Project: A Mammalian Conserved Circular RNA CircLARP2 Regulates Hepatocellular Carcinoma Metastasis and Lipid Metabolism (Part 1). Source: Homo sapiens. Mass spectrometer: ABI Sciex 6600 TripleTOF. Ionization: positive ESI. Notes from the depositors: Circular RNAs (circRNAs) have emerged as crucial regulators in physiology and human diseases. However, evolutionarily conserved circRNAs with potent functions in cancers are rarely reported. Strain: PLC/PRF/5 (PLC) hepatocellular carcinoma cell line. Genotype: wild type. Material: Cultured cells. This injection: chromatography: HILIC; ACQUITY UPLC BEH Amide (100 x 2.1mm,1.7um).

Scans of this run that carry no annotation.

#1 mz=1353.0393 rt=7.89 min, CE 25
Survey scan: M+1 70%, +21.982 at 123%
1353.0413 26 | 678.5051 93 | 675.5424 58 | 184.0728 999 | 104.1072 23
86.0968 35

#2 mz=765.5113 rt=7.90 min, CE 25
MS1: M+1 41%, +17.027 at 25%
700.4893 52 | 697.5238 906 | 638.4503 999 | 582.4553 37 | 514.4587 776
484.4480 48 | 450.2965 36 | 340.2916 35 | 311.2571 37 | 292.0396 85
274.0284 46 | 184.0729 257 | 146.9814 203 | 86.0967 195

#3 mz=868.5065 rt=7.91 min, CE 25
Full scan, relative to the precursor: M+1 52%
868.5188 26 | 822.4026 26 | 800.5181 869 | 741.4446 630 | 700.4848 54
617.4523 999 | 595.4702 117 | 450.2991 29 | 387.2885 27 | 339.2900 39
184.0730 213 | 146.9814 300 | 104.1072 32 | 86.0968 201

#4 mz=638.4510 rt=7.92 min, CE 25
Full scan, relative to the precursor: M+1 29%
638.4503 555 | 514.4585 999 | 492.4776 21 | 474.4655 31 | 184.0730 31
146.9815 171

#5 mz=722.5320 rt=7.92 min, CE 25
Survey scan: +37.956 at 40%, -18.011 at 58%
663.4341 27 | 184.0729 999 | 86.0968 39

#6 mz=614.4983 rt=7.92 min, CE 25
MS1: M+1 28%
614.4980 999 | 596.4876 7 | 312.3253 333

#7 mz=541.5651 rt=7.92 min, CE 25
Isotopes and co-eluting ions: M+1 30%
541.5651 699 | 312.3253 998 | 284.2941 665 | 256.2628 999

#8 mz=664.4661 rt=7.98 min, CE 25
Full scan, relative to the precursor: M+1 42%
664.4657 523 | 552.3308 23 | 540.4736 999 | 500.4814 31 | 496.2684 31
146.9814 149

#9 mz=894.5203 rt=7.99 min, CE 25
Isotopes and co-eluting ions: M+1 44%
894.5072 31 | 848.4427 21 | 826.5339 790 | 767.4602 594 | 700.4852 33
643.4679 999 | 634.4820 24 | 621.4883 90 | 283.0180 61 | 184.0729 31
146.9814 258 | 104.1073 34 | 86.0968 191

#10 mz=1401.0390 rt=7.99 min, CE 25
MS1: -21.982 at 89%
1401.0372 83 | 723.5391 999 | 700.4871 660 | 664.4659 892 | 641.4138 265
540.4739 809 | 517.4218 220 | 495.4400 91 | 198.0885 67 | 184.0729 53
146.9814 299 | 104.1071 21 | 86.0968 229

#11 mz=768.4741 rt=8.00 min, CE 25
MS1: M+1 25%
768.4636 46 | 700.4875 594 | 644.4718 284 | 641.4142 277 | 622.4883 28
517.4217 248 | 495.4401 125 | 186.0775 93 | 185.0765 223 | 184.0729 999
146.9815 376 | 86.0968 126

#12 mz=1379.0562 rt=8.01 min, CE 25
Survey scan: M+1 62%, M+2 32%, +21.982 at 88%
1379.0502 27 | 701.5536 42 | 700.4867 24 | 678.5055 90 | 184.0728 999
86.0967 35

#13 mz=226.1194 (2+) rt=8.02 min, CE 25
226.1206 715 | 208.1340 22 | 184.0730 999 | 180.1747 27 | 161.9694 88
143.9966 21 | 140.9957 20 | 124.9996 38 | 90.9770 74 | 86.0968 60

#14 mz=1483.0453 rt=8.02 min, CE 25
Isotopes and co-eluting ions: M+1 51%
1483.0519 37 | 805.5558 63 | 804.5515 48 | 724.5428 52 | 723.5399 69
679.5076 46 | 678.5048 56 | 665.4698 38 | 664.4669 60 | 541.4774 32
540.4742 61 | 185.0764 69 | 184.0728 999 | 86.0968 66

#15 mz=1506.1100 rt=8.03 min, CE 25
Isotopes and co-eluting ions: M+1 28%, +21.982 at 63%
805.5561 49 | 804.5524 44 | 701.5700 21 | 185.0765 68 | 184.0729 999
104.1072 21 | 86.0968 47

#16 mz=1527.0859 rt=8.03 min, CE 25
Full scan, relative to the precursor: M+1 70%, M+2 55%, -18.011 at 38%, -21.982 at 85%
1527.0846 44 | 826.5335 619 | 767.4601 358 | 724.5420 38 | 723.5391 999
665.4686 38 | 664.4659 972 | 643.4680 578 | 621.4865 52 | 540.4738 949
198.0886 73 | 184.0728 59 | 146.9814 205 | 86.0967 293

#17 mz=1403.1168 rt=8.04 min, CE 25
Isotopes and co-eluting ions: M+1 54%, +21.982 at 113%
702.5662 45 | 701.5680 42 | 185.0764 68 | 184.0728 999 | 86.0968 39

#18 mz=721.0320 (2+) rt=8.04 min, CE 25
864.4998 274 | 863.4965 528 | 721.0322 999 | 691.4958 267 | 690.9943 214
519.4956 151 | 518.4922 401 | 501.4854 170 | 500.4814 433 | 462.2904 114
461.7887 173 | 280.2627 113 | 184.0729 511 | 86.0967 239

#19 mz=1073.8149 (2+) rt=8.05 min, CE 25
724.5430 190 | 723.5384 999 | 723.0159 107 | 722.5161 178 | 722.0195 155
665.4699 149 | 664.4660 711 | 541.4774 91 | 540.4740 494 | 476.3123 78
198.0883 73 | 184.0729 101 | 104.1072 111 | 86.0968 226

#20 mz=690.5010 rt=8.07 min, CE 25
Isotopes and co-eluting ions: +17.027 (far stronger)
690.5108 50 | 184.0729 999 | 86.0968 27

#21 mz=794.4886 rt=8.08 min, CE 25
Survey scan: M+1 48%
726.5031 999 | 667.4299 488 | 543.4373 496 | 521.4557 199 | 495.4408 21
222.0891 22 | 185.0767 57 | 184.0730 594 | 146.9815 453 | 86.0968 158

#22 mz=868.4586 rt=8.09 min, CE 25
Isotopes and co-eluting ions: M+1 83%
822.4583 83 | 800.4789 104 | 781.4131 87 | 612.1982 150 | 586.2427 999
536.2668 225 | 350.9769 226 | 323.9898 84 | 322.9820 70 | 305.9793 851
246.9061 80 | 184.0730 183 | 146.9816 78 | 86.0968 86

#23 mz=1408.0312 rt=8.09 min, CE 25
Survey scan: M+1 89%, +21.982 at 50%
1408.0364 42 | 704.5212 221 | 184.0729 999 | 86.0968 33

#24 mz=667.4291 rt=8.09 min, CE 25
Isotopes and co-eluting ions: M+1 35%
667.4291 308 | 543.4368 740 | 521.4556 322 | 439.2208 23 | 211.2051 23
146.9814 999 | 95.0858 29

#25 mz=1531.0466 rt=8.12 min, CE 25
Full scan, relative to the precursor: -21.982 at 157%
827.5372 732 | 826.5343 647 | 768.4641 449 | 767.4606 475 | 727.5063 738
726.5031 982 | 668.4331 314 | 667.4296 489 | 644.4720 712 | 643.4683 793
544.4410 319 | 543.4373 556 | 146.9815 999 | 86.0968 597

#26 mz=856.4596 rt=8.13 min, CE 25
856.4520 383 | 788.4730 865 | 742.4684 324 | 726.5032 468 | 671.5005 376
667.4301 285 | 543.4380 328 | 521.4559 265 | 476.3135 220 | 450.2974 198
207.9978 999 | 184.0730 959 | 146.9816 301 | 86.0968 188

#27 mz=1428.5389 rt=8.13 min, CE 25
727.5064 657 | 726.5031 799 | 724.5430 998 | 723.5395 952 | 668.4327 259
667.4291 358 | 665.4698 884 | 664.4662 999 | 544.4404 278 | 543.4373 403
541.4775 783 | 540.4741 983 | 146.9815 683 | 86.0968 573

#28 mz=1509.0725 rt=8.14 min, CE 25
1509.0695 28 | 805.5577 69 | 804.5541 55 | 726.5029 27 | 705.5242 53
704.5211 68 | 198.0886 21 | 185.0765 67 | 184.0729 999 | 146.9813 22
86.0968 50

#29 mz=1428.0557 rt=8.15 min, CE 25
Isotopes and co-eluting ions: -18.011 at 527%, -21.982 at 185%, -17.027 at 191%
727.5060 585 | 726.5026 714 | 724.5424 999 | 723.5396 990 | 668.4338 226
667.4290 330 | 665.4699 814 | 664.4661 978 | 544.4408 243 | 543.4372 340
541.4775 706 | 540.4742 927 | 146.9815 553 | 86.0968 502

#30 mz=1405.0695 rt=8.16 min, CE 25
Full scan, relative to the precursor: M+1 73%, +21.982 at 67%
1405.0690 28 | 704.5211 96 | 701.5636 52 | 184.0729 999 | 86.0968 36

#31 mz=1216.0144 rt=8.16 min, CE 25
727.5043 21 | 726.4999 48 | 704.5214 201 | 667.4257 27 | 543.4393 46
521.4582 23 | 184.0730 999 | 146.9815 75 | 104.1070 44 | 86.0967 72

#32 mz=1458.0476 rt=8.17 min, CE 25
1458.0483 42 | 754.5367 128 | 704.5214 125 | 198.0885 22 | 184.0729 999
86.0968 37

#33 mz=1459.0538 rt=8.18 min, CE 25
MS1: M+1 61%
1459.0538 36 | 755.5392 67 | 754.5362 60 | 705.5244 58 | 704.5212 62
185.0764 65 | 184.0729 999 | 86.0968 36

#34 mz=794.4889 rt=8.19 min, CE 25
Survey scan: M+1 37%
735.4232 21 | 726.5031 378 | 667.4296 174 | 543.4373 168 | 521.4557 69
222.0884 31 | 186.0773 40 | 185.0766 109 | 184.0729 999 | 146.9815 152
86.0968 89

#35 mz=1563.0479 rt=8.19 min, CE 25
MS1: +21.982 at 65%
728.5109 51 | 727.5057 84 | 726.5020 71 | 704.5219 187 | 668.4307 36
667.4253 37 | 544.4401 46 | 543.4356 44 | 184.0730 999 | 146.9815 92
86.0968 65

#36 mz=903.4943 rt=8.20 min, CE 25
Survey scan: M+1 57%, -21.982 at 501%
903.4938 746 | 626.5215 132 | 485.2032 30 | 340.2918 26 | 339.2891 33
305.0002 45 | 286.9896 999 | 268.9795 27

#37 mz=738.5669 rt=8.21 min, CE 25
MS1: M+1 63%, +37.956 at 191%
597.4783 21 | 184.0729 999 | 86.0968 30

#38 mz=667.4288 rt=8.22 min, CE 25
667.4290 308 | 543.4373 770 | 521.4553 322 | 439.2189 20 | 211.2048 25
184.0732 24 | 146.9815 999 | 95.0858 27 | 81.0701 20

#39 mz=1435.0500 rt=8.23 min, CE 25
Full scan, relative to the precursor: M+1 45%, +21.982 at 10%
1435.0547 52 | 731.5402 72 | 730.5368 69 | 705.5248 65 | 704.5218 70
185.0765 69 | 184.0729 999 | 86.0968 33

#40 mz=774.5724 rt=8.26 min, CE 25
774.5633 72 | 715.4866 23 | 591.4959 58 | 476.3131 21 | 184.0729 999
86.0968 38

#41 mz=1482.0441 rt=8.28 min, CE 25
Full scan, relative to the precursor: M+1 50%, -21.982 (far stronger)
1482.0574 77 | 752.5181 999 | 744.5535 30 | 693.4449 451 | 569.4528 519
547.4708 133 | 476.3134 23 | 198.0887 63 | 184.0730 444 | 146.9815 355
86.0968 178

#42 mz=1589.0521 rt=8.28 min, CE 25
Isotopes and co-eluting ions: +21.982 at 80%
753.5206 37 | 752.5195 36 | 730.5378 53 | 704.5217 164 | 694.4479 20
693.4445 23 | 569.4538 25 | 184.0730 999 | 146.9815 48 | 86.0968 41

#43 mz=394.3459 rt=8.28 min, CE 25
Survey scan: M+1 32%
394.3457 999

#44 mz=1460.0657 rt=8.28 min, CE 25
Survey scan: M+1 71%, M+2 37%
1460.0656 36 | 730.5366 221 | 184.0729 999 | 86.0968 33

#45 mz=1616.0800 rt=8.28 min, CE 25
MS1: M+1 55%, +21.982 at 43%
731.5399 110 | 730.5368 127 | 185.0765 63 | 184.0729 999 | 86.0968 31

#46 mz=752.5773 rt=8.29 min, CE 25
694.4484 22 | 693.4449 656 | 570.4539 23 | 569.4527 999 | 547.4710 341
476.3124 22 | 439.2217 56 | 237.2207 34 | 184.0730 450 | 146.9814 957
86.0968 265

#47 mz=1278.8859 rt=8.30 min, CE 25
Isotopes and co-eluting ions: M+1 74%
625.5175 648 | 394.3459 999 | 339.2887 257 | 282.2199 21 | 203.1790 32
95.0857 25 | 81.0703 27

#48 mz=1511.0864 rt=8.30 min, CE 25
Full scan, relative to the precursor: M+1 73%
1511.0846 33 | 781.5553 67 | 780.5521 60 | 731.5399 60 | 730.5367 65
185.0765 68 | 184.0729 999 | 86.0968 36

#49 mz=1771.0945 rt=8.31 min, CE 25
626.5211 759 | 625.5176 999 | 340.2919 168 | 339.2887 598 | 265.2520 60
203.1791 85 | 135.1166 44 | 133.1010 45 | 121.1012 58 | 119.0856 61
109.1013 54 | 95.0858 88 | 91.0545 52 | 81.0703 74

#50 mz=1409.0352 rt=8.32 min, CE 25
1409.0389 47 | 731.5400 20 | 705.5245 94 | 704.5213 90 | 185.0764 85
184.0729 999 | 86.0968 32

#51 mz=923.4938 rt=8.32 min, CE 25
923.4946 999 | 779.4498 41 | 637.2665 35 | 567.2015 37 | 479.1861 95
475.2123 157 | 457.2022 43 | 399.2191 66 | 361.2730 38 | 343.1938 393
339.2888 221 | 339.2219 31 | 316.9939 52 | 298.9905 261

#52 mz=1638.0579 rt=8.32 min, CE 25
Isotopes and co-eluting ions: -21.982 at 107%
753.5217 855 | 752.5184 999 | 694.4485 376 | 693.4450 495 | 570.4562 393
569.4525 589 | 548.4755 112 | 547.4713 177 | 477.3144 25 | 476.3127 58
439.2209 40 | 184.0730 185 | 146.9815 672 | 86.0968 243

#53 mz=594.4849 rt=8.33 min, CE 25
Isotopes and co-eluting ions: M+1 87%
594.4843 557 | 184.0729 111 | 124.9997 21 | 104.1071 999 | 86.0968 40

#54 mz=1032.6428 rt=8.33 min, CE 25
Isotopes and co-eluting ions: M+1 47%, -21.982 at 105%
1032.6409 999 | 870.5887 97

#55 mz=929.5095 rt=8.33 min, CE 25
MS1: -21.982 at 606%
929.5100 738 | 652.5370 30 | 647.2534 22 | 485.2029 30 | 305.0001 45
286.9894 999 | 268.9789 26

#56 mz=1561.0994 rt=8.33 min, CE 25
1561.1028 22 | 831.5718 37 | 830.5672 36 | 781.5547 36 | 780.5520 35
731.5400 34 | 730.5370 37 | 185.0764 65 | 184.0728 999 | 86.0967 46

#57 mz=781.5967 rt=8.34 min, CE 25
185.0765 134 | 184.0728 999 | 86.0968 34

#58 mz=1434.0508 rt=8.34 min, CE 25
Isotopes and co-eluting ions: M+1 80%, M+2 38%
1434.0507 48 | 730.5366 123 | 704.5212 123 | 184.0728 999 | 86.0968 34

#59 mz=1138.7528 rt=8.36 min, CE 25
843.5382 219 | 841.4145 85 | 787.4760 253 | 785.3512 186 | 731.4138 701
729.2886 421 | 711.2787 89 | 675.3510 649 | 619.2880 580 | 563.2263 999
476.3134 71 | 415.1732 96 | 219.1736 257 | 184.0732 85

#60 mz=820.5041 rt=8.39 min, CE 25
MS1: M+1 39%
761.4419 69 | 752.5184 999 | 693.4448 459 | 569.4528 604 | 547.4713 172
538.1846 33 | 476.3129 29 | 185.0766 22 | 184.0730 533 | 162.9554 30
146.9815 436 | 86.0968 183

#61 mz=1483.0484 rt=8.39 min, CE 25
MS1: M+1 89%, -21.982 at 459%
1483.0559 145 | 753.5216 990 | 752.5184 999 | 694.4487 422 | 693.4451 516
570.4562 490 | 569.4529 652 | 548.4742 123 | 547.4711 173 | 476.3124 57
198.0885 127 | 184.0730 272 | 146.9815 650 | 86.0968 330

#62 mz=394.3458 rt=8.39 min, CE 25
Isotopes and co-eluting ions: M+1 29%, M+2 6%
394.3459 999

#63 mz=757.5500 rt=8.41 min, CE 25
757.5609 82 | 574.4880 22 | 550.4904 30 | 207.9977 150 | 186.0775 35
185.0765 173 | 184.0729 999 | 120.9660 20 | 86.0968 41

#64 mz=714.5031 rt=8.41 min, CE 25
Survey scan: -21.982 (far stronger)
714.5037 417 | 655.4288 360 | 573.4819 22 | 531.4366 420 | 509.4556 237
185.0763 24 | 184.0729 999 | 146.9815 617 | 95.0856 26 | 86.0968 189

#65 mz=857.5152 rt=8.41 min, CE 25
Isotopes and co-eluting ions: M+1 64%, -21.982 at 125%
857.5086 95 | 597.4840 32 | 575.5027 69 | 283.0182 417 | 207.9978 43
185.0765 115 | 184.0728 999 | 88.1125 23 | 86.0968 46

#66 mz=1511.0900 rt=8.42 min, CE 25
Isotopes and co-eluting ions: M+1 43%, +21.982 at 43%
1511.0802 36 | 781.5543 58 | 780.5511 54 | 731.5398 55 | 730.5370 58
198.0885 25 | 185.0765 67 | 184.0729 999 | 86.0968 50

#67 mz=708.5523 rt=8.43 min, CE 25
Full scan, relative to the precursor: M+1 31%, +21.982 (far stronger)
708.5544 102 | 186.0774 25 | 185.0766 26 | 184.0729 999 | 86.0968 27

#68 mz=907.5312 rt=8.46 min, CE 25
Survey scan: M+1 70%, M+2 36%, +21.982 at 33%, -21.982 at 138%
907.5253 274 | 665.5114 24 | 647.4996 291 | 625.5179 98 | 602.5214 154
601.5175 34 | 339.2889 65 | 286.9901 28 | 283.0183 999 | 265.0079 31
185.0765 42 | 184.0730 422 | 95.0858 20 | 86.0969 20

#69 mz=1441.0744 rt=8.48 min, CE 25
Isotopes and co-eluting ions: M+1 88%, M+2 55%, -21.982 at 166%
1441.0680 83 | 752.5186 662 | 712.5426 22 | 711.5398 999 | 693.4456 265
652.4664 984 | 569.4529 336 | 547.4717 79 | 528.4742 743 | 198.0887 66
184.0729 39 | 146.9815 256 | 86.0968 249

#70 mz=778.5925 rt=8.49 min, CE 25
719.4610 470 | 691.4272 54 | 595.4686 801 | 573.4868 219 | 465.2363 25
184.0730 999 | 146.9815 636 | 86.0968 233

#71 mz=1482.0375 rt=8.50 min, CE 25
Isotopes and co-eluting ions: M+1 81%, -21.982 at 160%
1482.0583 80 | 793.5561 43 | 792.5541 39 | 752.5185 776 | 693.4453 357
652.4674 39 | 569.4529 469 | 547.4714 120 | 198.0887 71 | 185.0765 69
184.0730 999 | 146.9815 289 | 104.1072 37 | 86.0968 192

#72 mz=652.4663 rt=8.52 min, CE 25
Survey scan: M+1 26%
652.4620 552 | 528.4737 999 | 506.4918 22 | 488.4817 33 | 184.0729 20
146.9815 166

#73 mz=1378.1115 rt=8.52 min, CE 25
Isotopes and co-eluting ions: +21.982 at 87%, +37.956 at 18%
689.5576 110 | 184.0728 999 | 86.0968 26

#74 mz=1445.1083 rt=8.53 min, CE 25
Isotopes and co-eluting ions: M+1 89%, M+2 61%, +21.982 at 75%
1445.0973 27 | 756.5526 98 | 689.5579 53 | 184.0729 999 | 104.1072 21
86.0968 43

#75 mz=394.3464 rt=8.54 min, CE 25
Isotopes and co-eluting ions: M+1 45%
394.3462 999 | 364.2562 5

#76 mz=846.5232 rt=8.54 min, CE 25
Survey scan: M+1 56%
846.5309 72 | 800.4361 24 | 787.4695 46 | 778.5347 999 | 719.4606 478
595.4686 637 | 573.4863 153 | 476.3148 29 | 340.9476 54 | 313.9623 30
184.0729 227 | 162.9556 27 | 146.9815 427 | 86.0968 190

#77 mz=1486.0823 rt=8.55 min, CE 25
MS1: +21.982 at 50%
1486.0784 43 | 756.5522 125 | 730.5370 118 | 198.0887 22 | 184.0729 999
86.0968 43

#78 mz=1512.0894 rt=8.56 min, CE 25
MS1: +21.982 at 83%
1512.0927 36 | 756.5519 220 | 198.0884 24 | 184.0729 999 | 86.0968 51

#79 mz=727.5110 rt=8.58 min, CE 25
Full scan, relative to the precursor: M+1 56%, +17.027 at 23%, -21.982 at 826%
727.5103 705 | 668.4371 999 | 667.4329 29 | 544.4413 721 | 543.4370 95
522.4592 203 | 521.4559 34 | 185.0764 23 | 184.0730 881 | 162.9554 413
147.9856 30 | 146.9815 545 | 87.0998 29 | 86.0968 356

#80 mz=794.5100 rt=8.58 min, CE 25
794.5208 122 | 735.4348 157 | 726.5045 21 | 186.0774 71 | 185.0764 194
184.0728 999 | 162.9553 161 | 86.0968 99

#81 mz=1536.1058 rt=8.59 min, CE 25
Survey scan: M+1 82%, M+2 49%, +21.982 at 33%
1536.0956 35 | 780.5505 113 | 779.5375 27 | 756.5521 104 | 198.0885 24
184.0729 999 | 146.9814 28 | 86.0968 56

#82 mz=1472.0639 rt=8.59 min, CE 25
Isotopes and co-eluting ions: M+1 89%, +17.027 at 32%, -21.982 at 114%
1472.0676 42 | 780.5507 114 | 779.5349 22 | 715.5065 24 | 692.5210 100
198.0885 29 | 184.0729 999 | 146.9815 38 | 86.0968 60

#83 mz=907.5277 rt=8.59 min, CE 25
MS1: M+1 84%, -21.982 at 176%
907.5267 242 | 665.5076 23 | 647.4996 281 | 625.5184 99 | 602.5212 75
341.3051 49 | 283.0183 999 | 265.0078 31 | 185.0765 29 | 184.0730 309

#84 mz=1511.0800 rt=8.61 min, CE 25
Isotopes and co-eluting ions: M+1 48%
1511.0886 35 | 781.5560 57 | 780.5510 53 | 731.5404 48 | 730.5373 52
198.0885 25 | 185.0764 66 | 184.0728 999 | 86.0968 52

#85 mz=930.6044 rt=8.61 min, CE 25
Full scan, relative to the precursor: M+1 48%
625.5173 999 | 341.3044 357 | 339.2889 63 | 287.9941 47 | 286.9895 332
201.1631 30 | 131.0855 32 | 121.1010 26 | 119.0857 32 | 109.1012 35
95.0858 58 | 93.0701 26 | 91.0543 32 | 81.0703 42

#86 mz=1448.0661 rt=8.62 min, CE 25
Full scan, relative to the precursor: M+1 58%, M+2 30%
1448.0684 41 | 756.5518 108 | 692.5205 107 | 184.0728 999 | 86.0967 39

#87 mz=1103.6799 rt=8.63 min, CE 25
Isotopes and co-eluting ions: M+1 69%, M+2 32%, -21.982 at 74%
1103.6791 999 | 900.6009 60 | 184.0737 8 | 146.9816 8 | 86.0966 6

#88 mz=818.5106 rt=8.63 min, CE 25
184.0728 999 | 86.0968 41

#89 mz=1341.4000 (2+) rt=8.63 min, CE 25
933.6119 451 | 862.5743 417 | 763.5052 621 | 650.4221 500 | 636.4069 424
559.3593 542 | 537.3367 750 | 438.2692 396 | 381.2491 534 | 373.2802 513
315.1811 451 | 310.2119 999 | 211.1436 837 | 183.1488 519

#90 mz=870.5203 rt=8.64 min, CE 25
811.4597 35 | 802.5339 928 | 743.4609 598 | 708.5397 42 | 619.4682 999
597.4871 87 | 524.3111 32 | 313.2737 49 | 184.0732 62 | 146.9815 265
86.0968 167

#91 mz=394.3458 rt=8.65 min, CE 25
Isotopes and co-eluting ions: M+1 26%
394.3459 999 | 130.1590 14
